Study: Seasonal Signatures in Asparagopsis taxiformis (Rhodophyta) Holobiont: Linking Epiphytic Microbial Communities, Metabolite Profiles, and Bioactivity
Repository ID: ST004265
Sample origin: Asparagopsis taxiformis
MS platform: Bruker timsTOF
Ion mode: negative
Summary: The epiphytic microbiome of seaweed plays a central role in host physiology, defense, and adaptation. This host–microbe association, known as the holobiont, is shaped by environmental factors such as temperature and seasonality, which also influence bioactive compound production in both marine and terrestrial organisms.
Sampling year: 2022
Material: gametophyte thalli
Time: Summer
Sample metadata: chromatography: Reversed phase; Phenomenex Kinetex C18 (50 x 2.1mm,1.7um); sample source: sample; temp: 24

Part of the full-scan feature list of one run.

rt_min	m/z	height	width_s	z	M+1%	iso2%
0.44	253.0933	6.1e5	12	1	10	-
0.44	274.8229	2.1e4	9	-	-	-
0.44	294.6896	1.4e4	7	-	-	-
0.47	209.9494	2.0e6	5	-	-	-
0.47	182.8252	6.7e5	9	-	-	-
0.47	180.8272	3.6e5	9	-	-	-
0.47	184.8231	3.3e5	9	-	-	-
0.47	228.8779	3.1e5	7	1	12	13
0.47	141.0171	2.9e5	7	-	-	-
0.47	226.8800	2.8e5	5	1	14	-
0.47	245.8085	1.5e5	7	1	13	59
0.47	284.7336	1.2e5	7	-	-	-
0.47	286.7316	1.2e5	7	-	-	-
0.47	160.9221	1.1e5	7	-	-	-
0.47	162.9201	1.1e5	7	-	-	-
0.47	206.9750	1.0e5	5	-	-	-
0.47	388.6396	8.6e4	5	-	-	-
0.47	243.8106	7.2e4	7	-	-	-
0.47	262.7391	6.6e4	11	1	11	99
0.47	386.6418	5.8e4	5	-	-	-
0.47	390.6376	5.2e4	5	-	-	-
0.47	160.8432	4.6e4	7	-	-	-
0.47	225.9035	4.5e4	7	-	-	-
0.47	490.5481	4.5e4	5	-	-	-
0.47	492.5459	4.4e4	5	-	-	-
0.47	313.1147	4.3e4	12	-	-	-
0.47	223.0205	4.3e4	5	-	-	-
0.47	288.7295	3.9e4	5	-	-	-
0.47	223.9056	3.9e4	7	-	-	-
0.47	367.9154	3.8e4	5	1	32	26
0.47	282.7357	3.7e4	7	-	-	-
0.47	267.8032	3.3e4	5	-	-	-
0.47	177.8698	3.0e4	11	-	-	-
0.47	365.9172	2.8e4	5	1	35	-
0.47	266.7349	2.7e4	9	-	-	-
0.47	279.7782	2.7e4	9	-	-	-
0.47	281.7763	2.7e4	9	-	-	-
0.47	488.5500	2.5e4	5	-	-	-
0.47	384.8456	2.4e4	11	1	30	75
0.47	494.5440	2.3e4	5	-	-	-
0.47	162.8412	2.3e4	5	-	-	-
0.47	204.0003	2.3e4	11	1	16	-
0.47	538.8306	2.2e4	9	-	-	-
0.47	158.8452	2.2e4	9	-	-	-
0.47	242.9256	2.1e4	5	-	-	-
0.47	260.7413	2.1e4	7	-	-	-
0.47	244.9234	2.0e4	5	-	-	-
0.47	366.6450	2.0e4	5	-	-	-
0.47	276.8208	2.0e4	9	-	-	-
0.47	138.8753	2.0e4	7	-	-	-
0.47	265.8053	1.7e4	5	-	-	-
0.47	384.6436	1.6e4	5	-	-	-
0.47	305.0236	1.6e4	5	-	-	-
0.47	269.8011	1.5e4	5	-	-	-
0.47	346.0123	1.5e4	11	1	34	36
0.47	179.8677	1.5e4	11	-	-	-
0.47	136.8777	1.4e4	7	-	-	-
0.47	175.8718	1.4e4	9	-	-	-
0.47	143.9916	1.4e4	7	-	-	-
0.47	368.6430	1.4e4	5	-	-	-
0.47	364.6474	1.3e4	5	-	-	-
0.47	304.9322	1.3e4	9	-	-	-
0.47	201.8588	1.2e4	5	-	-	-
0.47	302.9345	1.2e4	11	-	-	-
0.47	518.8380	1.1e4	5	-	-	-
0.47	516.8397	1.1e4	5	-	-	-
0.47	382.8475	1.1e4	11	-	-	-
0.47	324.9286	9.8e3	5	-	-	-
0.47	620.7455	9.3e3	5	-	-	-
0.47	198.8844	7.5e3	9	-	-	-
0.47	218.7896	6.9e3	9	-	-	-
0.47	386.9354	6.7e3	7	-	-	-
0.47	220.7871	6.5e3	7	-	-	-
0.47	330.8067	6.1e3	9	-	-	-
0.47	384.9381	6.0e3	7	-	-	-
0.47	518.9958	6.0e3	7	-	-	-
0.47	227.9012	5.8e3	7	-	-	-
0.47	447.0353	5.6e3	7	-	-	-
0.47	196.8868	5.4e3	9	-	-	-
0.50	124.9915	1.6e5	11	1	3	5
0.50	163.8967	1.4e5	7	1	4	93
0.50	333.0197	1.0e5	9	1	10	107
0.50	436.9255	7.7e4	7	-	-	-
0.50	318.7416	5.9e4	7	-	-	-
0.50	242.8340	5.6e4	9	1	13	59
0.50	320.7396	5.5e4	7	-	-	-
0.50	211.8831	4.2e4	11	-	-	-
0.50	110.9759	4.0e4	7	-	-	-
0.50	438.9235	3.8e4	7	-	-	-
0.50	434.9275	3.6e4	7	-	-	-
0.50	146.9663	3.1e4	7	-	-	-
0.50	240.8360	2.9e4	9	1	13	-
0.50	322.7377	2.2e4	7	-	-	-
0.50	525.7348	1.7e4	5	1	34	-
0.50	523.7369	1.5e4	5	-	-	-
0.50	383.7229	1.3e4	7	-	-	-
0.50	289.0702	1.0e4	7	-	-	-
0.50	298.8060	1.0e4	7	-	-	-
0.50	642.7342	9.7e3	7	-	-	-
0.50	503.8316	8.7e3	5	-	-	-
0.50	103.0040	8.0e3	9	-	-	-
0.50	499.0897	7.9e3	9	-	-	-
0.50	536.8328	7.6e3	7	-	-	-
0.50	468.9372	7.4e3	7	-	-	-
0.50	199.9929	7.3e3	7	-	-	-
0.50	438.9905	7.0e3	11	-	-	-
0.50	518.9161	6.8e3	9	-	-	-
0.50	201.9911	6.8e3	7	-	-	-
0.50	520.9935	6.1e3	9	-	-	-
0.50	458.8960	5.9e3	9	-	-	-
0.50	300.8029	5.1e3	7	-	-	-
0.50	206.9129	4.7e3	13	-	-	-
0.53	172.8432	6.9e6	7	1	1	49
0.53	170.8452	3.5e6	7	1	1	-
0.53	218.8314	2.0e6	7	1	1	63
0.53	126.9051	1.9e6	9	-	-	-
0.53	216.8332	1.4e6	7	1	2	-
0.53	214.8352	6.9e5	7	-	-	-
0.53	262.8216	2.8e5	7	-	-	-
0.53	264.8196	2.7e5	7	1	2	21
0.53	128.8934	2.1e5	7	-	-	-
0.53	228.8136	1.3e5	11	-	-	-
0.53	230.8115	1.2e5	11	-	-	-
0.53	130.8907	5.1e4	7	-	-	-
0.53	190.8989	3.2e4	7	-	-	-
0.53	192.8970	3.2e4	7	-	-	-
0.53	121.0297	2.0e4	7	-	-	-
0.53	316.7436	1.9e4	7	-	-	-
0.53	400.6529	1.9e4	7	-	-	-
0.53	417.0873	1.7e4	11	1	27	16
0.53	358.8451	1.5e4	7	-	-	-
0.53	402.6508	1.5e4	7	-	-	-
0.53	354.9895	1.4e4	11	1	20	109
0.53	252.8003	1.3e4	7	-	-	-
0.53	118.9125	1.3e4	9	-	-	-
0.53	398.6551	1.2e4	7	-	-	-
0.53	287.1409	1.2e4	7	-	-	-
0.53	310.8084	1.1e4	7	-	-	-
0.53	203.0020	1.1e4	5	-	-	-
0.53	120.9104	1.1e4	11	-	-	-
0.53	426.7364	1.1e4	5	-	-	-
0.53	238.8852	1.1e4	5	-	-	-
0.53	174.8814	1.0e4	7	-	-	-
0.53	381.0058	9.4e3	7	-	-	-
0.53	360.8432	9.1e3	7	-	-	-
0.53	208.9097	9.0e3	7	-	-	-
0.53	448.6398	8.7e3	7	-	-	-
0.53	332.7207	7.8e3	9	-	-	-
0.53	344.7430	7.8e3	9	-	-	-
0.53	356.8470	7.7e3	7	-	-	-
0.53	300.8343	7.5e3	5	-	-	-
0.53	417.0097	5.7e3	9	-	-	-
0.53	290.8202	5.6e3	7	-	-	-
0.53	406.8319	5.5e3	7	-	-	-
0.53	101.0609	5.5e3	13	-	-	-
0.53	146.9492	5.4e3	5	-	-	-
0.53	291.7968	5.3e3	7	-	-	-
0.53	500.8573	5.2e3	9	-	-	-
0.53	288.8220	5.0e3	7	-	-	-
0.53	415.0114	4.9e3	11	-	-	-
0.53	256.8262	4.6e3	7	-	-	-
0.56	222.9289	5.1e4	11	1	16	12
0.56	220.9310	4.5e4	11	1	17	-
0.56	335.0843	4.4e4	13	1	22	16
0.56	364.9409	2.6e4	13	1	30	26
0.56	362.9428	2.1e4	13	1	35	-
0.56	346.7397	9.1e3	17	-	-	-
0.56	342.8351	9.0e3	7	-	-	-
0.56	477.0959	8.7e3	11	-	-	-
0.56	348.7371	8.0e3	19	-	-	-
0.56	437.1936	7.2e3	7	-	-	-
0.56	344.8321	7.1e3	11	-	-	-
0.56	178.9202	5.7e3	7	-	-	-
0.56	425.0407	5.7e3	11	-	-	-
0.56	200.8234	5.6e3	7	-	-	-
0.56	206.8317	4.7e3	7	-	-	-
0.59	201.0258	6.5e5	14	1	17	13
0.59	343.0379	1.0e5	11	1	36	33
0.59	344.6752	1.3e4	13	-	-	-
0.59	322.9304	1.2e4	7	-	-	-
0.59	346.6725	9.1e3	11	-	-	-
0.59	320.9321	8.7e3	7	-	-	-
0.59	485.0496	8.5e3	15	-	-	-
0.59	180.9180	5.8e3	7	-	-	-
0.62	276.7997	1.5e5	93	-	-	-
0.62	159.0152	4.6e4	11	1	15	15
0.62	301.0272	3.5e4	9	-	-	-
0.62	157.0359	3.3e4	13	1	16	17
0.62	187.0101	3.3e4	11	1	21	16
0.62	143.0202	1.6e4	12	1	15	16
0.62	359.0155	1.5e4	11	-	-	-
0.62	329.0223	1.4e4	9	1	35	31
0.62	302.0287	1.2e4	8	-	-	-
0.62	303.0251	1.1e4	11	-	-	-
0.62	342.6769	7.4e3	12	-	-	-
0.62	236.9928	6.3e3	9	-	-	-
0.62	317.0051	5.9e3	7	-	-	-
0.62	287.0119	5.1e3	9	-	-	-
0.62	115.0253	4.7e3	9	-	-	-
0.65	217.0034	6.9e4	21	1	8	-
0.65	174.9928	1.2e4	16	-	-	-
0.65	202.8363	7.9e3	15	-	-	-
0.65	254.8180	6.9e3	18	-	-	-
0.65	202.9880	4.7e3	10	-	-	-
0.68	200.8382	1.5e4	18	-	-	-
0.68	392.6609	1.5e4	16	-	-	-
0.68	390.6633	1.4e4	15	-	-	-
0.68	271.8445	1.2e4	15	-	-	-
0.68	198.8403	8.1e3	17	-	-	-
0.71	394.6568	5.2e3	15	-	-	-
0.75	170.9437	5.9e3	16	-	-	-
0.79	168.9467	8.1e3	17	-	-	-
0.85	438.6498	8.3e4	58	-	-	-
0.85	436.6492	9.3e3	33	-	-	-
0.89	440.6451	3.2e4	58	1	4	14
1.31	226.8305	2.6e4	94	-	-	-
1.36	337.7404	8.8e3	57	-	-	-
1.41	188.9056	1.2e4	93	-	-	-
1.53	448.6497	6.5e3	37	-	-	-
1.65	563.5542	7.1e3	60	-	-	-
2.12	380.7145	3.4e4	17	-	-	-
2.62	141.0170	5.9e3	140	-	-	-
4.01	194.9061	6.3e3	130	-	-	-
4.47	437.1930	1.0e4	19	1	25	-
4.73	426.7510	5.1e3	11	-	-	-
4.80	242.1764	8.4e3	11	1	15	-
4.83	136.0405	5.0e3	15	-	-	-
4.98	236.0967	9.0e3	7	-	-	-
5.05	181.1347	1.6e5	9	1	11	1
5.05	458.6734	1.3e4	8	-	-	-
5.05	460.6717	8.8e3	8	-	-	-
5.05	456.6754	8.4e3	8	-	-	-
5.05	192.8968	8.1e3	8	-	-	-
5.05	190.8989	6.8e3	8	-	-	-
5.07	241.2036	1.0e4	10	1	14	-
5.16	194.0624	5.4e3	8	-	-	-
5.18	209.0856	4.2e4	8	1	10	5
5.20	414.7235	2.0e4	8	-	-	-
5.20	412.7256	1.8e4	8	-	-	-
5.20	416.7216	1.1e4	7	-	-	-
5.20	255.2194	8.2e3	9	-	-	-
5.20	329.2336	6.5e3	20	1	26	-
5.20	250.7537	5.3e3	18	-	-	-
5.20	410.7283	5.1e3	9	-	-	-
5.20	252.7520	4.8e3	16	-	-	-
5.27	389.1607	5.4e3	8	-	-	-
5.29	458.6738	6.5e3	8	-	-	-
5.34	219.0700	1.6e4	13	1	11	30
5.36	239.0779	2.4e4	33	1	19	9
5.42	418.2000	6.5e4	9	1	24	3
5.42	440.1817	5.2e3	9	-	-	-
5.44	157.1236	2.3e4	8	1	12	-
5.47	293.1762	1.2e5	7	1	18	3
5.47	236.1057	3.8e4	7	1	17	-
5.47	209.0856	3.4e4	8	1	11	-
5.47	221.1548	2.3e4	7	1	16	-
5.47	315.1579	5.3e3	8	-	-	-
5.51	329.2337	5.3e3	8	-	-	-
5.55	277.1811	2.3e4	7	1	20	-
5.55	309.1712	8.0e3	13	1	24	-
5.59	598.6851	5.1e3	7	-	-	-
5.63	221.0855	6.6e4	11	1	11	5
5.65	223.1013	2.2e4	8	1	12	-
5.74	249.1171	4.8e4	7	1	14	6
5.76	540.5806	8.6e3	7	-	-	-
5.78	538.5827	6.1e3	7	-	-	-
5.78	542.5788	5.4e3	8	-	-	-
5.80	219.1393	4.6e4	7	1	15	-
5.87	562.7017	5.6e3	10	-	-	-
5.90	188.9395	1.1e4	192	-	-	-
5.97	235.1012	1.2e4	10	-	-	-
5.97	612.5997	5.2e3	8	-	-	-
6.01	206.9501	5.9e3	176	-	-	-
6.03	171.1390	1.5e4	7	-	-	-
6.03	658.5880	6.1e3	8	-	-	-
6.08	228.9322	6.8e3	176	-	-	-
6.10	218.9316	6.0e3	8	-	-	-
6.12	237.1170	3.3e4	7	1	13	-
6.12	122.9677	4.9e3	189	-	-	-
6.14	277.1813	2.3e5	7	1	20	2
6.20	460.6712	8.3e3	7	-	-	-
6.20	462.6692	6.1e3	7	-	-	-
6.20	458.6733	5.7e3	6	-	-	-
6.22	206.1549	6.0e3	6	-	-	-
6.24	572.5027	4.0e4	6	1	5	66
6.24	570.5051	2.8e4	6	-	-	-
6.24	318.7438	1.6e4	7	-	-	-
6.24	320.7416	1.6e4	7	-	-	-
6.24	568.5069	1.2e4	6	-	-	-
6.24	576.4984	1.0e4	6	-	-	-
6.24	316.7454	5.9e3	7	-	-	-
6.24	322.7395	5.6e3	5	-	-	-
6.26	251.1323	5.1e3	9	-	-	-
6.28	235.1216	2.0e4	7	1	14	-
6.28	221.1547	1.2e4	7	-	-	-
6.28	292.1922	6.0e3	6	-	-	-
6.34	712.5142	2.8e4	7	1	13	76
6.34	710.5156	2.4e4	7	1	11	-
6.34	708.5174	9.4e3	7	-	-	-
6.34	223.0286	9.1e3	7	-	-	-
6.34	716.5107	7.9e3	7	-	-	-
6.40	315.2545	7.3e3	7	-	-	-
6.41	742.5246	1.7e4	6	1	13	85
6.41	740.5267	1.3e4	6	-	-	-
6.41	746.5209	5.1e3	5	-	-	-
6.43	738.5282	5.7e3	5	-	-	-
6.52	669.3171	9.5e3	6	1	32	-
6.58	662.6162	1.3e4	6	-	-	-
6.58	664.6140	1.1e4	6	-	-	-
6.58	660.6182	7.2e3	6	-	-	-
6.58	666.6117	6.5e3	7	-	-	-
6.64	445.1869	5.2e4	6	1	28	5
6.64	527.2535	1.3e4	7	1	21	-
6.64	265.1083	9.2e3	6	-	-	-
6.64	544.9668	5.3e3	6	-	-	-
6.64	145.0507	5.3e3	8	-	-	-
6.66	297.1533	1.1e5	9	1	17	5
6.66	337.1459	4.8e3	11	-	-	-
6.69	265.1482	9.3e4	6	1	12	5
6.77	263.1328	5.3e3	8	-	-	-
6.79	291.2003	1.2e4	12	1	17	-
6.81	767.4082	5.3e3	5	-	-	-
6.83	269.1332	4.1e4	6	2	30	-
6.89	594.9644	5.3e3	6	-	-	-
6.91	311.1690	3.5e5	8	1	18	5
6.91	351.1616	1.6e4	10	1	19	-
6.91	271.1405	1.3e4	8	2	29	-
6.91	435.1437	5.9e3	9	-	-	-
6.91	433.2596	5.7e3	8	1	29	-
6.91	457.1259	5.2e3	11	-	-	-
6.91	645.3270	4.9e3	5	-	-	-
6.93	270.1410	1.1e5	8	2	30	-
6.93	541.2880	9.3e3	8	1	30	-
6.93	563.2705	6.0e3	8	-	-	-
6.95	351.2214	6.7e3	7	-	-	-
6.98	309.1747	3.4e4	7	1	18	-
7.00	481.2579	3.1e4	8	1	26	-
7.00	699.3283	6.2e3	8	-	-	-
7.03	555.2852	2.2e5	10	1	28	9
7.03	199.1707	2.0e5	6	1	13	-
7.03	577.2680	1.5e4	11	1	29	-
7.03	344.8285	1.2e4	10	-	-	-
7.03	305.2163	8.3e3	14	1	23	-
7.03	283.1492	7.1e3	9	2	27	-
7.05	338.9826	7.0e3	6	-	-	-
7.05	599.2490	6.5e3	10	1	28	-
7.08	705.2937	1.6e4	6	1	29	41
7.08	470.7252	9.7e3	12	-	-	-
7.08	337.9835	7.6e3	8	-	-	-
7.08	297.2438	6.9e3	11	-	-	-
7.11	277.1489	2.0e5	6	2	30	-
7.11	483.2733	3.7e4	6	1	27	-
7.11	278.1489	2.4e4	6	2	25	-
7.11	353.2008	2.0e4	6	-	-	-
7.11	287.2231	9.8e3	55	-	-	-
7.11	271.2284	9.6e3	8	-	-	-
7.13	719.3093	7.8e3	8	-	-	-
7.16	325.1848	3.5e5	9	1	19	5
7.16	709.3488	5.0e3	6	-	-	-
7.18	365.1766	1.2e4	10	1	24	-
7.18	397.2271	1.1e4	7	-	-	-
7.21	284.1568	1.1e5	8	2	33	-
7.21	605.3546	1.7e4	7	1	33	-
7.21	235.1345	9.6e3	7	-	-	-
7.21	569.3192	8.0e3	8	1	35	-
7.23	293.1796	4.1e4	7	1	13	-
7.23	441.2533	5.4e3	5	-	-	-
7.25	421.2269	6.5e4	5	1	23	6
7.28	295.2284	7.3e3	11	-	-	-
7.32	653.3218	9.4e3	6	1	38	-
7.32	299.2598	6.6e3	9	-	-	-
7.32	681.3532	4.9e3	6	-	-	-
7.34	321.1750	1.2e4	6	2	33	-
7.38	653.3757	4.6e4	6	1	38	9
7.38	713.3967	3.7e4	6	1	37	10
7.38	675.3567	7.2e3	6	1	39	-
7.40	225.1860	5.2e3	9	-	-	-
7.42	339.2001	2.4e5	9	1	20	5
7.42	379.1922	7.6e3	9	1	25	-
7.44	683.3317	7.9e3	6	1	33	-
7.44	291.1642	7.4e3	6	2	33	-
7.46	243.1967	9.3e3	41	1	18	-
7.50	699.3634	1.5e4	6	1	33	-
7.50	537.3070	9.0e3	11	1	33	-
7.50	597.3276	7.8e3	10	1	30	-
7.50	213.1860	7.2e3	7	-	-	-
7.52	337.2056	1.8e4	6	1	19	-
7.54	705.3524	1.6e4	6	1	34	14
7.56	354.3015	6.7e3	7	1	33	-
7.58	369.3010	3.9e4	7	1	25	-
7.58	719.3677	1.8e4	8	1	35	16
7.58	569.6219	7.9e3	21	-	-	-
7.58	867.2699	7.4e3	7	1	37	-
7.62	297.2437	8.5e3	15	1	17	-
7.62	377.1697	8.2e3	7	-	-	-
7.62	379.1675	7.3e3	7	-	-	-
7.64	313.2386	1.3e4	7	1	21	-
7.64	381.2320	1.1e4	6	-	-	-
7.66	473.2822	2.6e4	6	1	32	-
7.68	319.2285	5.2e3	15	-	-	-
